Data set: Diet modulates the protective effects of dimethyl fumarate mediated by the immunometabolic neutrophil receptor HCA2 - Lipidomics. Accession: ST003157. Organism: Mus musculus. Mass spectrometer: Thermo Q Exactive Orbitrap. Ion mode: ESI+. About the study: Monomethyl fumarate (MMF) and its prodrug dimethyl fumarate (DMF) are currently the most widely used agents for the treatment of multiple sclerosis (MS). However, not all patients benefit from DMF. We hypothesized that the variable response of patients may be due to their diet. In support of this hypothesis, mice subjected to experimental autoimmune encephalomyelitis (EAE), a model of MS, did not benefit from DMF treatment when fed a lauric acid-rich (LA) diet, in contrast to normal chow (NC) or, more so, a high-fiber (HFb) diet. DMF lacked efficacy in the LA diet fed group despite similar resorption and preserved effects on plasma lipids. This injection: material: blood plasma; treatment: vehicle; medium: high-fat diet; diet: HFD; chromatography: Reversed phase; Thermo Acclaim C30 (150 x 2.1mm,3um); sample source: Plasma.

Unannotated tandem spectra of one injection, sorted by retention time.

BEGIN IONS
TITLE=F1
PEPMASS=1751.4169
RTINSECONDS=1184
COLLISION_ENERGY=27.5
365.1775 311
490.4030 301
611.3465 361
645.4914 692
671.5007 473
925.7263 407
975.7571 930
976.7488 999
1042.3402 377
1100.8374 382
END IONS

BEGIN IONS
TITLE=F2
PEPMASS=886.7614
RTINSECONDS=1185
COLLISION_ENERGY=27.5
91.9497 999
165.1184 223
334.3510 264
476.3564 300
END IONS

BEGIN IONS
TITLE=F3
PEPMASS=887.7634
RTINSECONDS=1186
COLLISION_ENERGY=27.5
88.0742 187
91.0114 197
91.9479 771
91.9544 999
152.9605 221
246.2424 245
310.3358 232
315.2207 191
494.0466 214
727.2604 220
END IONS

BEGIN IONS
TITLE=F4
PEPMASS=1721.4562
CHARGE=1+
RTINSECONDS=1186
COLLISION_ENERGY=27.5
337.2747 552
525.7725 439
547.4760 652
549.7374 405
573.4965 454
597.4993 416
599.5049 999
623.5048 472
1293.0043 435
1660.9709 543
END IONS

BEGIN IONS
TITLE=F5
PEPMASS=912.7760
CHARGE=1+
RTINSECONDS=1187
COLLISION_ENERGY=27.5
91.9474 552
91.9537 999
127.8838 229
134.8274 280
393.9348 263
786.9847 267
END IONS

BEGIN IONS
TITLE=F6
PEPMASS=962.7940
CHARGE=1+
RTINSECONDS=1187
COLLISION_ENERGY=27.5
91.9498 999
99.9852 220
135.0038 294
137.1185 231
173.1011 218
185.9510 220
341.3988 238
END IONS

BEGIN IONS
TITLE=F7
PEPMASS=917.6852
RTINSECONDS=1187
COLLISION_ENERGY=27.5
91.9526 915
95.0861 113
188.9062 92
229.8560 105
372.8027 106
381.0535 115
455.7133 115
569.4545 150
849.6965 999
END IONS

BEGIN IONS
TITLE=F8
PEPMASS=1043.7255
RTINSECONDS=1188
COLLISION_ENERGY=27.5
91.9482 579
91.9541 999
526.5707 334
671.4992 512
837.4545 321
882.9731 360
964.7858 336
975.7344 855
END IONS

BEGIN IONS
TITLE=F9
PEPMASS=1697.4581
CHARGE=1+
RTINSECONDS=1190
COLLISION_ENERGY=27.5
123.1171 112
263.2389 209
547.4754 473
548.4788 160
573.4893 538
574.4946 200
599.5063 999
600.5101 213
601.5258 103
1514.1024 124
END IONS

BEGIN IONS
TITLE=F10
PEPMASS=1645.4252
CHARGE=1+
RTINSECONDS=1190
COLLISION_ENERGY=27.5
123.5421 405
177.2705 476
229.9290 559
278.1542 652
461.6306 997
516.7343 999
612.6790 779
END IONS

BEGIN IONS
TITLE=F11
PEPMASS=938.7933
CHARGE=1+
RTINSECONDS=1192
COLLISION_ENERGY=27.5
91.9511 999
130.9875 108
178.2225 120
268.3326 99
END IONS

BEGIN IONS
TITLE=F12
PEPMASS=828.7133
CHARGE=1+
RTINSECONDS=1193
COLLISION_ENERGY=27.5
67.0547 754
81.0703 816
91.9535 825
95.0860 888
109.1020 999
137.1335 616
261.2217 770
599.5004 659
600.5112 554
828.7111 863
END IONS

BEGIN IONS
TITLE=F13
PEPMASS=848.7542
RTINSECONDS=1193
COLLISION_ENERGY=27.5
80.9252 422
81.0703 818
82.0736 462
91.9500 999
95.0860 723
220.8048 419
234.9775 463
398.0734 442
839.2975 485
END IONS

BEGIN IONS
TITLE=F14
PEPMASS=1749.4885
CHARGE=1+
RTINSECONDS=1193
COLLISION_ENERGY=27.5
121.1017 71
123.1174 64
245.2283 67
263.2380 140
337.2751 78
573.4895 374
574.4926 112
599.5054 999
600.5093 329
601.5206 68
END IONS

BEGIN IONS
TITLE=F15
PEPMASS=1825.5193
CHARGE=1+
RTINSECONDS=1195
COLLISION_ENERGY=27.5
133.1016 89
135.1174 96
161.1330 75
175.1481 83
263.2371 159
337.2740 232
599.5052 999
600.5084 278
625.5235 119
649.5226 184
END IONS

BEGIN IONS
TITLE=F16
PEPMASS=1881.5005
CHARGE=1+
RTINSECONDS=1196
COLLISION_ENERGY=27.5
621.4914 175
645.4846 155
647.5060 131
671.5013 426
672.5104 163
901.7307 197
951.7455 999
952.7510 448
1001.7642 690
1002.7720 244
END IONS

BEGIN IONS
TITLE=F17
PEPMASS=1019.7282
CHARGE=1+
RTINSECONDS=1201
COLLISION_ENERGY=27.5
90.9761 31
91.9523 140
122.1240 33
123.8946 33
339.2904 64
647.5051 240
669.4805 81
820.2725 46
951.7454 999
END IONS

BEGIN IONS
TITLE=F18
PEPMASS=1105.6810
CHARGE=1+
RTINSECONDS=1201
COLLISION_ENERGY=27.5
90.9770 994
91.9495 245
158.9646 999
226.9517 176
620.7631 109
631.4383 86
901.7227 120
END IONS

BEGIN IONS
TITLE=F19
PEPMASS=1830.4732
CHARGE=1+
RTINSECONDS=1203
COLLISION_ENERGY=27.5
599.5069 63
621.4880 151
625.5246 78
647.5036 326
648.5078 103
669.4850 108
901.7296 586
902.7328 288
951.7447 999
952.7486 578
END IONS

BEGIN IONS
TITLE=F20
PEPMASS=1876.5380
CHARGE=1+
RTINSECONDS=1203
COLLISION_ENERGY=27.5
131.0856 192
133.1011 220
199.1484 139
203.1796 427
269.2266 281
287.2385 204
339.2894 999
601.5251 151
625.5233 804
1119.2510 142
END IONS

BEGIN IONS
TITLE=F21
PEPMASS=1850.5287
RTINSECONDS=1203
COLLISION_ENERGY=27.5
203.1806 848
253.2593 673
327.4073 659
484.1273 627
494.2966 637
552.6346 793
602.6585 629
625.5248 836
1402.2100 999
1797.9508 873
END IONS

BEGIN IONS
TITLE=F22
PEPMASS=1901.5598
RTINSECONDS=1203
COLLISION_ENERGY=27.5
154.2999 493
169.8634 483
174.1403 650
223.8098 654
389.2162 713
595.4992 884
685.2701 827
952.7383 890
970.1151 934
1281.5696 999
END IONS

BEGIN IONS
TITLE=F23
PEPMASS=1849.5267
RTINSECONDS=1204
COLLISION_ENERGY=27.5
155.5210 537
202.7279 532
408.1137 714
483.6219 851
489.9165 831
497.5900 814
503.9956 834
665.9778 800
944.2592 999
1022.2020 999
END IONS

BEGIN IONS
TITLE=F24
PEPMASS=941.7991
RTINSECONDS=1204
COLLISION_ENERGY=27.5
67.0548 374
91.9536 999
166.1748 391
200.2299 402
278.7308 414
558.6504 397
603.5341 416
691.9051 408
END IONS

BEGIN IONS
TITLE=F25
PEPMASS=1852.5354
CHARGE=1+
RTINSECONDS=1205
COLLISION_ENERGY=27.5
203.1800 557
337.2731 342
339.2927 706
412.8651 284
599.5063 378
625.5226 999
626.5281 401
926.5154 331
964.7315 377
1280.0504 310
END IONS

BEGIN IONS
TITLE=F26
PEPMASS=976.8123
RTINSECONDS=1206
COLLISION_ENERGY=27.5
81.0702 400
91.0548 375
91.9492 999
91.9552 489
95.0858 341
125.9593 360
179.8208 374
503.4650 355
544.9395 338
742.6702 378
END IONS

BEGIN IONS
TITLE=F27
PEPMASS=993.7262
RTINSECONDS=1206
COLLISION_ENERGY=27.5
91.9526 999
384.9018 263
421.2080 242
438.1488 282
657.9039 236
925.7198 364
END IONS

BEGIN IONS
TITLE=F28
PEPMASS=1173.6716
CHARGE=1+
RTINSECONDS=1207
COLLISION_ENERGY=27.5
90.9775 743
91.9488 681
91.9545 679
158.9647 999
226.9531 860
410.6681 349
470.1959 376
516.0263 416
537.8944 531
901.7242 743
END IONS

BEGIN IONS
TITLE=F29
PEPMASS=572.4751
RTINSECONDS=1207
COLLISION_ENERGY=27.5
81.0701 644
91.9514 999
95.0858 550
109.1013 556
369.2321 379
529.0655 347
552.4376 367
554.4757 321
END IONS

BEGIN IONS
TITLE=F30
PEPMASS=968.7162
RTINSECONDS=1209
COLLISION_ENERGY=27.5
91.9492 999
91.9553 230
132.0586 144
215.1874 136
221.0905 155
540.6672 178
END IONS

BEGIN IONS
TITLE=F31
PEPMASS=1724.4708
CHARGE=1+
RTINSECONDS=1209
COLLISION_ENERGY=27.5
136.0599 562
154.5238 601
181.8118 609
206.8703 770
345.0398 885
349.3797 843
375.7978 766
396.0561 946
649.2014 904
923.9244 999
END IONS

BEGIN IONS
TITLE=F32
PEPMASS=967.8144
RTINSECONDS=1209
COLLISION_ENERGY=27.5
81.0704 369
91.9476 422
91.9530 999
93.8578 268
95.0862 457
146.9592 311
575.5056 361
576.5071 547
END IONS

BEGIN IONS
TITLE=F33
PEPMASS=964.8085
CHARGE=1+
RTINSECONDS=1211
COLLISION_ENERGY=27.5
72.9206 108
85.0427 101
91.9530 999
251.2296 108
305.1219 111
337.2661 116
349.6865 123
386.7595 121
806.3733 131
891.6701 137
END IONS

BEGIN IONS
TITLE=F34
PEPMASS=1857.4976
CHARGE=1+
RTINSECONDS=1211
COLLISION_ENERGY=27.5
647.5046 366
648.5053 287
901.7292 397
902.7345 342
927.7430 716
952.7409 362
953.7634 780
977.7579 731
978.7637 999
979.7713 317
END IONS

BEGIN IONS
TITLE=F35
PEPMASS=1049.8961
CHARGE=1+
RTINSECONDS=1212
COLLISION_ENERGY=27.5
86.0967 82
91.9523 82
125.0002 36
184.0739 999
END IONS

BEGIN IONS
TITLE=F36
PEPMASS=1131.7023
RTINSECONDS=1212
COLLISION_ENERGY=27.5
90.9769 892
91.9534 267
158.9646 999
226.9528 238
362.8595 69
521.7443 70
634.8219 70
789.2720 71
793.7056 68
927.7370 187
END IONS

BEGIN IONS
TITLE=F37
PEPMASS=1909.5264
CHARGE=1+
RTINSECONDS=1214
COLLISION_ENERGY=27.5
212.9868 211
379.9142 281
673.5245 294
927.7554 559
937.5084 354
953.7694 305
977.7675 525
978.7913 341
1003.7814 999
1269.8656 296
END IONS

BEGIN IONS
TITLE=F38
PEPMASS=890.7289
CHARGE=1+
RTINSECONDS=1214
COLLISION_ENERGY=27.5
81.0704 314
91.9541 429
109.1018 226
264.2704 347
407.0272 218
575.5031 263
603.5376 347
645.6061 208
655.0422 198
890.7286 999
END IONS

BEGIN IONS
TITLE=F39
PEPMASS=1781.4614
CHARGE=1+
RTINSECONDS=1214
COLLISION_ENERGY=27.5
575.5006 91
576.5093 40
597.4872 148
621.4903 92
623.5073 48
645.4890 153
646.4933 44
901.7288 999
902.7316 574
927.7452 55
END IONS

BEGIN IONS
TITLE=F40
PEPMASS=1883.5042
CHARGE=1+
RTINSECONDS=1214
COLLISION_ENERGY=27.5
623.5029 128
645.4880 131
647.5023 310
673.5258 242
695.5090 110
927.7447 682
928.7515 238
977.7620 999
978.7632 490
1004.7828 92
END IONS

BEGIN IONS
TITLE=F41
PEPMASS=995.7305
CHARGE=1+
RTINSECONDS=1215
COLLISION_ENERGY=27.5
81.0704 45
91.9527 259
95.0863 54
103.0826 55
601.5177 75
623.4980 120
645.4844 109
647.5002 116
846.7476 32
927.7446 999
END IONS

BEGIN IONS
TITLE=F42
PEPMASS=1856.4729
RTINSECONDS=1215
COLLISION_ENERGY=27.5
337.2748 144
601.5217 208
627.5378 127
647.5025 227
673.5256 212
716.3691 117
901.7319 381
951.7524 317
977.7614 999
1791.9828 117
END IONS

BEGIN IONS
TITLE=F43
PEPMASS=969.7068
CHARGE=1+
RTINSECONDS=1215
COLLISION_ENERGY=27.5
91.9506 302
119.0982 60
137.0291 51
597.4873 91
645.4840 102
901.7263 999
END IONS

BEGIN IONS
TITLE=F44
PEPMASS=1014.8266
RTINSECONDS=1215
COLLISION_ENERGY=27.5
84.0897 501
91.9488 999
91.9541 977
742.8453 674
955.6149 556
END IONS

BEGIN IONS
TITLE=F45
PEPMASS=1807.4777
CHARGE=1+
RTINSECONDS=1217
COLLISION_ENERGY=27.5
601.5216 89
623.5027 196
645.4891 251
647.5038 167
901.7281 846
902.7319 411
927.7447 999
928.7485 540
977.7582 216
978.7696 155
END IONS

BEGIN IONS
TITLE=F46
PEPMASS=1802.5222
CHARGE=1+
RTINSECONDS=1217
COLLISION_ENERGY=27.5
203.1810 361
269.2282 387
337.2753 301
339.2912 276
575.5060 999
576.5103 342
601.5197 884
602.5262 346
623.5074 308
625.5242 269
END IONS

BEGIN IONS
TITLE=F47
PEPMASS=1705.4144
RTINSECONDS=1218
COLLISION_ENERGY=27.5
574.4926 539
575.5040 634
576.5046 508
577.5140 302
601.5234 404
602.5225 567
603.5269 405
825.7003 298
901.7296 999
902.7334 786
END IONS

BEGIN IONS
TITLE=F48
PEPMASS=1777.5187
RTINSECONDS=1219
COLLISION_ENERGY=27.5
135.1167 108
263.2375 123
265.2531 104
269.2263 109
337.2747 196
339.2912 133
575.5054 838
599.5060 443
601.5206 999
623.5090 148
END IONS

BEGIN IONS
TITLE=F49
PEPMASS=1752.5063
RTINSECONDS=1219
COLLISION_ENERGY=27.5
121.1010 149
263.2377 178
337.2759 171
339.2908 139
573.4902 293
575.5052 999
576.5097 203
599.5056 395
601.5219 792
602.5258 160
END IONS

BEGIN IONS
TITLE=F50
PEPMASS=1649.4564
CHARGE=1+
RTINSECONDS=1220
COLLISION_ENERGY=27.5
186.8687 298
337.0785 336
365.8885 370
411.6939 365
547.4802 515
549.4941 563
575.5087 999
599.5117 496
601.5226 931
944.9199 413
END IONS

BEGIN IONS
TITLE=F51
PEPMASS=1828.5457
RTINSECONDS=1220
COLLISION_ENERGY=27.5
399.5833 248
575.5072 630
601.5227 802
625.5234 303
818.1008 246
877.7346 586
878.7458 821
903.7484 596
904.7488 999
905.7493 299
END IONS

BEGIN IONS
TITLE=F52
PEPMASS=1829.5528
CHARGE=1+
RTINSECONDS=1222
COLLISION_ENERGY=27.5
135.1172 103
263.2382 117
265.2531 109
339.2902 116
599.5063 254
601.5208 999
602.5250 326
627.5349 99
649.5247 118
651.5373 141
END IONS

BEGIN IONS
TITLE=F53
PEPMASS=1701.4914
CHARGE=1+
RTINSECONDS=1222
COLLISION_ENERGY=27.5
263.2382 184
547.4730 237
549.4900 310
573.4896 219
575.5054 999
576.5093 354
599.5051 556
600.5079 168
601.5209 493
602.5246 187
END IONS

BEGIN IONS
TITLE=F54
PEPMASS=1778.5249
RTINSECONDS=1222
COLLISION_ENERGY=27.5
123.1172 118
263.2377 169
337.2766 96
575.5052 999
576.5073 276
599.5056 511
600.5125 103
601.5215 788
602.5249 99
649.5244 151
END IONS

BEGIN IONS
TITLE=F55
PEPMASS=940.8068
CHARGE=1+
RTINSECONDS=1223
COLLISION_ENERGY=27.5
91.9482 989
91.9547 999
101.8947 205
251.0939 227
264.2693 290
542.3563 251
636.6296 362
698.4501 276
778.4496 258
841.4927 279
END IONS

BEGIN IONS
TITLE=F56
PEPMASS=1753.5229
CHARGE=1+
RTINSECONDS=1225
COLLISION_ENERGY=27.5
121.1016 92
123.1172 92
135.1173 84
263.2377 201
575.5054 771
576.5087 234
599.5054 883
600.5090 265
601.5208 999
602.5245 322
END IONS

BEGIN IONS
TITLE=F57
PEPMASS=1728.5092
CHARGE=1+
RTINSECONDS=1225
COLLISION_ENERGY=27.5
121.1016 53
123.1173 67
263.2376 124
573.4889 69
575.5054 999
576.5088 309
599.5054 532
600.5090 196
601.5209 144
602.5255 50
END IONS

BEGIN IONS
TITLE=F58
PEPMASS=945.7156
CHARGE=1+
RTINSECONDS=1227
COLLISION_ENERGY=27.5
91.9509 172
224.8547 36
575.4996 95
597.4874 181
599.4985 53
621.4841 110
630.3132 41
813.5228 39
877.5625 40
877.7303 999
END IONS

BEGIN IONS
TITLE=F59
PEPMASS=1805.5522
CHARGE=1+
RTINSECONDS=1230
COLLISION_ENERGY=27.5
135.1173 131
263.2376 118
339.2908 129
575.5059 213
599.5061 485
600.5093 124
601.5207 999
602.5242 315
625.5220 223
627.5366 296
END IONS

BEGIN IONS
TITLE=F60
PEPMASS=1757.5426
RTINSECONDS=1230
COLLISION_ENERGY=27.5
575.5049 535
576.5079 516
577.5114 466
599.5056 354
600.5070 731
601.5152 999
602.5239 679
603.5306 349
877.7270 584
903.7448 539
END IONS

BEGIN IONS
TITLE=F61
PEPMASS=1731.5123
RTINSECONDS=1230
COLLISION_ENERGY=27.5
203.8569 186
206.2623 184
277.5686 204
331.6236 208
575.5067 841
576.5099 999
577.5099 534
599.5026 274
600.5087 441
601.5145 489
END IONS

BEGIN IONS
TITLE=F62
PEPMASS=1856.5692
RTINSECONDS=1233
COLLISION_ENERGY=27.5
339.2917 719
575.5073 659
601.5248 999
604.5415 514
625.5261 513
627.5399 514
651.5388 431
653.5584 570
1364.9906 419
1454.7297 449
END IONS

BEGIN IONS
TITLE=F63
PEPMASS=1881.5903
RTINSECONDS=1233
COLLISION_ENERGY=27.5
260.1512 460
339.2877 868
486.5134 554
553.8055 508
601.5230 999
627.5420 620
651.5361 791
961.3286 566
1067.9131 597
1613.2373 657
END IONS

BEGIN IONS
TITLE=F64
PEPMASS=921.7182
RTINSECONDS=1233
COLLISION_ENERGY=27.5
67.0548 486
81.0703 565
91.9485 999
91.9544 889
95.0857 444
109.8745 444
841.6316 512
END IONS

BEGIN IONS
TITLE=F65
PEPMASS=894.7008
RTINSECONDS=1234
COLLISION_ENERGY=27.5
78.0007 189
91.9499 999
135.1183 194
161.0397 202
206.1602 183
264.2688 365
265.2738 279
427.4484 245
639.0941 206
866.4577 249
END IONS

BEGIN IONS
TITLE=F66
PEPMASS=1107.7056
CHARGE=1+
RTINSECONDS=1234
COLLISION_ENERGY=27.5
81.0886 106
90.9770 999
91.9489 452
91.9550 289
158.9647 942
217.9839 128
226.9528 179
333.2555 136
652.9223 152
903.7418 250
END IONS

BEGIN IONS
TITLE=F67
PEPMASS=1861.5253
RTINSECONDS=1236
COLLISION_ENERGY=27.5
602.5238 401
603.5362 365
652.5338 290
654.5469 365
903.7393 318
929.7596 803
930.7715 566
953.7709 999
954.7676 586
979.7783 735
END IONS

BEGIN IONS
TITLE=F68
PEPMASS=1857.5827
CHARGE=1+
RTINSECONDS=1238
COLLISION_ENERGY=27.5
203.1799 419
337.2758 414
339.2905 942
575.5064 481
601.5205 999
603.5396 818
625.5212 428
629.5536 438
651.5408 599
653.5555 428
END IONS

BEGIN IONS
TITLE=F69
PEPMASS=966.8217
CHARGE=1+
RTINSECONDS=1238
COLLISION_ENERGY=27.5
89.9164 424
91.9482 465
91.9533 999
156.9566 405
253.1892 466
485.2291 492
489.3922 423
545.7913 510
718.2767 508
903.1292 465
END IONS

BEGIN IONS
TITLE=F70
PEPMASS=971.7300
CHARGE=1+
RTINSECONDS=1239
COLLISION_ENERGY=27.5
73.9798 63
76.9352 65
91.9534 297
99.9169 65
109.9785 76
540.1547 85
903.7430 999
END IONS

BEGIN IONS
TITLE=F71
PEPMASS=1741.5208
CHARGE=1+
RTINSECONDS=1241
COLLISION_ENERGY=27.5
603.5363 69
625.5173 106
626.5249 55
645.4890 55
647.5041 137
648.5084 50
834.7535 134
835.7648 68
929.7610 999
930.7635 685
END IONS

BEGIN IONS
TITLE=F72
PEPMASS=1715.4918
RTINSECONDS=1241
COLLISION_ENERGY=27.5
523.4744 191
570.5497 425
571.5526 456
572.5571 152
601.5210 865
602.5245 999
603.5321 796
604.5389 517
605.5426 191
903.7455 519
END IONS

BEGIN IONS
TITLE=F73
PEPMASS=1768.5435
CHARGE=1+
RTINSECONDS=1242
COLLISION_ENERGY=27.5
262.3025 64
344.4858 62
428.4243 76
625.5156 141
673.5212 168
811.8058 63
834.7559 121
892.9324 79
955.7766 999
956.7818 668
END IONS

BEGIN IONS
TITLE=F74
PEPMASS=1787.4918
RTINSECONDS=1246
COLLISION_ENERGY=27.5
263.2382 109
265.2535 140
601.5209 703
602.5243 999
603.5312 898
604.5381 620
605.5438 263
879.7462 142
929.7603 458
930.7622 215
END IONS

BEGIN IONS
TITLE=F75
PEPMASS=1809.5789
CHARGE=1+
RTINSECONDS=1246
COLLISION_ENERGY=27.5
265.2533 195
339.2904 141
577.5208 246
578.5236 208
601.5207 999
602.5249 238
603.5361 717
604.5397 275
627.5374 267
629.5523 327
END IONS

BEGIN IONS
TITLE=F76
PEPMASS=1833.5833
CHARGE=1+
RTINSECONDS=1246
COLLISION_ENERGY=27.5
265.2530 262
339.2925 210
577.5280 143
601.5205 679
602.5264 149
603.5366 999
604.5385 314
627.5394 170
629.5545 258
651.5426 216
END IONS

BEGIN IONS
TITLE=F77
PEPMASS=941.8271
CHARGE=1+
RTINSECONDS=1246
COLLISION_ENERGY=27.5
72.3791 190
91.2449 186
91.9524 999
97.3135 194
98.5164 209
123.1898 211
135.4933 206
138.5830 222
156.9362 217
230.9113 210
END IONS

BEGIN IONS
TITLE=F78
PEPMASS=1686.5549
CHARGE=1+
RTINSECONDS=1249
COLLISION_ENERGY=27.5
263.2379 137
523.4748 319
570.5493 999
571.5533 320
575.5052 866
576.5051 340
577.5206 875
578.5253 340
601.5197 915
602.5222 309
END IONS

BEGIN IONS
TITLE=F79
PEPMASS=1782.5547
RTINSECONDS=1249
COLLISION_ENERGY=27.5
203.1800 134
265.2535 169
575.5055 294
577.5206 999
578.5280 280
601.5207 560
603.5348 472
604.5429 125
625.5241 127
651.5349 198
END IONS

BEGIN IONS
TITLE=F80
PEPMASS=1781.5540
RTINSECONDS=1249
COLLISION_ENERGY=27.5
135.1165 93
203.1808 75
265.2538 109
339.2923 90
575.5031 274
577.5219 999
601.5208 469
603.5339 349
625.5208 186
651.5365 183
END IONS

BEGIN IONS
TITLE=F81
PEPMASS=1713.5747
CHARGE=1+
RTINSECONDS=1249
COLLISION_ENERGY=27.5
523.4744 219
570.5503 556
571.5524 211
601.5203 999
602.5233 390
603.5369 724
604.5387 289
854.7288 249
880.7457 394
881.7504 284
END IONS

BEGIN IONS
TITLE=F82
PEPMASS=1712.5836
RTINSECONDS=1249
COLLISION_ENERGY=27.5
570.5491 398
599.5018 215
601.5205 812
603.5370 662
853.7303 443
854.7316 670
855.7355 341
879.7418 518
880.7473 999
881.7510 414
END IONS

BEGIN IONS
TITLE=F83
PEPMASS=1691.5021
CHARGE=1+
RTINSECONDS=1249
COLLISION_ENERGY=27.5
577.5222 63
597.4924 78
599.5065 78
601.5220 54
623.5071 166
834.7569 342
879.7435 999
880.7465 51
955.0930 47
1203.3490 52
END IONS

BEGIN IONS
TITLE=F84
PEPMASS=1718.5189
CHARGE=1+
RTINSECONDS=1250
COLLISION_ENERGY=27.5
592.5305 67
601.5247 66
603.5378 72
623.5037 108
624.5105 69
625.5189 53
834.7592 218
835.7610 149
905.7610 999
906.7622 635
END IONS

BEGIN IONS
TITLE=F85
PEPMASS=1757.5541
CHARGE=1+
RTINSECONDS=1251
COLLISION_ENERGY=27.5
265.2535 137
575.5053 470
576.5075 148
577.5210 430
578.5233 124
599.5060 141
601.5208 999
602.5240 344
603.5364 636
604.5399 199
END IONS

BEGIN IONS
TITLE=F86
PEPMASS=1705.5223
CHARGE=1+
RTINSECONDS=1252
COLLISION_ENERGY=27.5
239.2384 101
263.2380 97
551.5057 297
552.5099 121
575.5057 999
576.5087 339
577.5205 479
578.5263 162
601.5214 428
602.5242 124
END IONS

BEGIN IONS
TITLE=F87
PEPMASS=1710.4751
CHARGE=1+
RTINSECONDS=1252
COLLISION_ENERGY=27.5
575.5054 147
597.4838 198
598.4907 93
599.5049 89
623.5054 118
853.7274 763
854.7317 421
879.7437 999
880.7478 667
905.7655 101
END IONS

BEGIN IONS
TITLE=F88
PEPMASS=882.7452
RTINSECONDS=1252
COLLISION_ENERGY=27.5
81.0702 61
91.9487 77
91.9548 53
95.0860 75
599.4967 54
600.4995 76
603.5243 61
604.5312 53
626.5135 70
882.7541 999
END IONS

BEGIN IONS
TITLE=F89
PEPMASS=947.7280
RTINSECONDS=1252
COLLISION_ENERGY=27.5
91.9525 146
256.7416 39
575.4977 99
597.4847 135
599.4973 77
601.5207 71
623.5016 113
737.7999 41
879.7434 999
END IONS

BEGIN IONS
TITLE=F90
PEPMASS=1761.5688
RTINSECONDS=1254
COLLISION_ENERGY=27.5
575.5081 304
576.5053 418
577.5176 537
578.5255 514
601.5210 628
602.5251 817
603.5321 999
604.5376 741
605.5380 413
905.7609 306
END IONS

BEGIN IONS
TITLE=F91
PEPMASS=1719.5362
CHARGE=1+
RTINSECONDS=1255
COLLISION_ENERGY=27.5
563.5073 378
564.5035 276
575.5081 948
576.5131 333
577.5234 808
589.5236 359
601.5187 999
603.5409 764
906.7638 352
907.7752 336
END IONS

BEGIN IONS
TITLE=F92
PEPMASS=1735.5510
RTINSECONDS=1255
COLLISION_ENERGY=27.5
575.5045 615
576.5105 999
577.5172 736
578.5250 759
601.5250 724
602.5279 637
603.5356 724
604.5359 777
879.7426 802
1520.9979 707
END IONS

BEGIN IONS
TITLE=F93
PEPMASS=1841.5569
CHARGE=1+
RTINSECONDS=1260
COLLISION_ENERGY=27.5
149.1344 90
197.9623 96
289.2803 87
675.5415 122
697.3698 134
931.7717 999
932.7742 264
957.7956 410
970.7855 123
1572.1558 158
END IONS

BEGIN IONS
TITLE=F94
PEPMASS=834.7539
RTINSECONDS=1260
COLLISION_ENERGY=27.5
58.9342 232
63.9925 198
91.9519 865
392.2698 258
411.8382 299
436.5244 290
463.3210 270
501.9572 282
788.8771 294
834.7455 999
END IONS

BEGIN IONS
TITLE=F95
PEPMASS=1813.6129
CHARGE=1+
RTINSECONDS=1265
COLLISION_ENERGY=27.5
135.1169 80
265.2530 158
339.2908 79
577.5208 100
601.5225 330
603.5363 999
604.5372 160
605.5538 146
629.5527 489
631.5690 252
END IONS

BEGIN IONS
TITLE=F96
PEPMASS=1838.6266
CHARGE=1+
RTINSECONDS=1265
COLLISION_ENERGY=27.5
265.2549 344
577.5263 335
601.5256 327
603.5370 999
604.5446 359
605.5570 514
631.5682 257
653.5585 246
1469.6494 282
1828.2783 227
END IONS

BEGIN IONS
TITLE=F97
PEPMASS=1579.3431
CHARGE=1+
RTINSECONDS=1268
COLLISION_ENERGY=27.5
520.6188 61
577.5198 117
599.5063 137
600.5093 92
625.5196 122
626.5259 70
881.7592 999
882.7637 840
1086.1996 60
1465.2543 68
END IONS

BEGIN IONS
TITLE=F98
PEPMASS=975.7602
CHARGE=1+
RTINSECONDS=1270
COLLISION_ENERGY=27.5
81.0703 32
91.9525 157
100.8638 54
601.5129 53
603.5338 77
605.5493 51
623.5036 67
625.5231 160
651.5331 34
907.7731 999
END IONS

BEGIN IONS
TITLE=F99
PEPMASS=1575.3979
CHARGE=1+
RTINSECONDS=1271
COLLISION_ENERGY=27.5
109.1013 56
135.1169 49
265.2544 164
440.3630 46
450.2835 44
601.5193 425
603.5363 999
605.5514 346
629.5514 77
1309.1224 57
END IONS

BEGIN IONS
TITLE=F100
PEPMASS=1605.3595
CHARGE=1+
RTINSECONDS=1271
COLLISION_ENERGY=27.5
178.5728 614
210.4111 613
260.9175 672
391.4464 672
432.8013 690
458.9451 690
465.3977 770
677.7609 723
736.1577 883
1531.6975 999
END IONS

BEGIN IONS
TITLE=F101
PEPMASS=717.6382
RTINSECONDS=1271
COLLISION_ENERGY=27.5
81.0702 569
83.0857 790
91.9538 999
93.0372 957
135.1171 503
147.1166 632
161.1329 531
175.1495 519
395.3659 945
396.3709 531
END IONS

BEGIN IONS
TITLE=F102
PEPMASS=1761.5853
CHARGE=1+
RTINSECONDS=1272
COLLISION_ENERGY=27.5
138.4868 273
154.8224 258
186.0996 285
187.1526 333
237.8505 330
352.3357 420
503.7276 399
603.5410 999
670.9012 425
1273.8099 477
END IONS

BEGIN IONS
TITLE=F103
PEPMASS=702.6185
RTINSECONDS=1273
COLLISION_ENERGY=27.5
68.3452 347
91.9519 999
93.6865 292
94.7221 314
106.5542 287
107.8346 307
131.6546 334
231.5215 308
284.5660 343
381.3510 432
END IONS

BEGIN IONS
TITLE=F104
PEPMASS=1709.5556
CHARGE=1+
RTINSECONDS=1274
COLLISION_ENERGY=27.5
128.2882 500
134.0149 668
157.8149 559
307.3393 770
1309.0448 999
END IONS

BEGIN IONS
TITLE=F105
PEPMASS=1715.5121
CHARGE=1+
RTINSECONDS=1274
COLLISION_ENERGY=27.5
127.9823 454
156.3229 767
189.2628 594
215.1095 764
266.5311 753
283.9294 909
483.6449 964
508.4503 896
613.8187 999
714.7958 985
END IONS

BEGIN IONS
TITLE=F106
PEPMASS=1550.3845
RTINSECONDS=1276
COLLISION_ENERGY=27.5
235.1769 266
250.5504 262
268.2417 320
291.9074 252
377.9554 307
577.5261 999
578.5243 411
603.5423 668
824.1160 381
859.0687 406
END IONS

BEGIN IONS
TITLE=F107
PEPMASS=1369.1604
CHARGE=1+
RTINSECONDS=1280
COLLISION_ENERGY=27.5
327.2304 843
328.2339 232
369.3511 56
370.3557 36
695.5768 999
696.5798 915
END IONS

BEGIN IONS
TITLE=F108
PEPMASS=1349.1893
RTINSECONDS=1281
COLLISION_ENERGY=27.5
95.0862 643
147.1166 505
369.3533 999
370.3570 845
651.4015 494
789.4386 533
971.0905 611
1036.1720 495
END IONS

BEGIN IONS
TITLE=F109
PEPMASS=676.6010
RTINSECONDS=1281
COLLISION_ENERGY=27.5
81.0704 382
91.9476 521
91.9536 999
135.1172 416
189.1670 322
348.0233 416
381.9910 346
676.5961 804
END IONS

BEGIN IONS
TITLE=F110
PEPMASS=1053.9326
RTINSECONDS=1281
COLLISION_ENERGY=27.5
86.0966 62
91.9493 136
93.8966 34
166.2001 37
184.0740 999
405.8569 45
634.6583 43
867.2228 52
END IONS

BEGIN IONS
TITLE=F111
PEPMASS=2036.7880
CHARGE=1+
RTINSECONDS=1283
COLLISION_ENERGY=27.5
147.1173 98
149.1328 47
161.1331 120
175.1489 53
233.2273 35
243.2107 55
257.2274 36
259.2429 45
369.3528 999
370.3564 122
END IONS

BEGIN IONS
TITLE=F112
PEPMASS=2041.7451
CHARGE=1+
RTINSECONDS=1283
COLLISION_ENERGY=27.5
327.2303 414
328.2346 30
369.3539 55
370.3557 50
695.5767 999
696.5797 226
END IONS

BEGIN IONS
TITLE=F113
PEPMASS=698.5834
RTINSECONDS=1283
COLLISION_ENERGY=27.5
90.0601 31
91.9524 172
104.9810 37
265.1571 39
327.2302 115
328.2341 251
329.2372 215
330.2404 75
512.4669 40
698.5928 999
END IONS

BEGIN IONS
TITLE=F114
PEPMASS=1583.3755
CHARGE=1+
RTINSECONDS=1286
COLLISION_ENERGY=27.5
605.5544 154
625.5177 97
627.5397 126
628.5402 117
883.7816 235
884.7770 177
909.7917 999
910.7941 922
1022.2737 107
1274.5435 85
END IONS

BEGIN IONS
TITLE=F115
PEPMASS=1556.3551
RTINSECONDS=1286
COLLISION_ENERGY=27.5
218.3152 102
245.3562 106
376.1365 118
541.7567 125
560.8096 131
685.8464 161
700.1199 135
706.9907 139
815.7031 140
883.7820 999
END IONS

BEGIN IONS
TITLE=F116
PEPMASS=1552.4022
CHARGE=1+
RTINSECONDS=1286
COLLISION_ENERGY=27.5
211.4280 465
225.8371 486
259.6888 494
342.3289 498
370.0209 557
579.5356 911
605.5543 999
630.8044 591
685.0970 587
962.7745 706
END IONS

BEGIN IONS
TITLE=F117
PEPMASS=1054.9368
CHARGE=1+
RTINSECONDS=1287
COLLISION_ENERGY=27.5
86.0892 78
91.9477 175
91.9539 292
184.0739 999
214.9307 89
242.0207 84
515.6122 88
568.4695 92
640.9797 87
END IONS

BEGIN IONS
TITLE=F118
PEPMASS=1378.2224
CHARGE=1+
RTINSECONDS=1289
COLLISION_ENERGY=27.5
142.0678 669
212.8970 693
306.8462 966
554.7349 870
598.0267 773
995.8783 987
1047.4546 962
1251.9819 999
END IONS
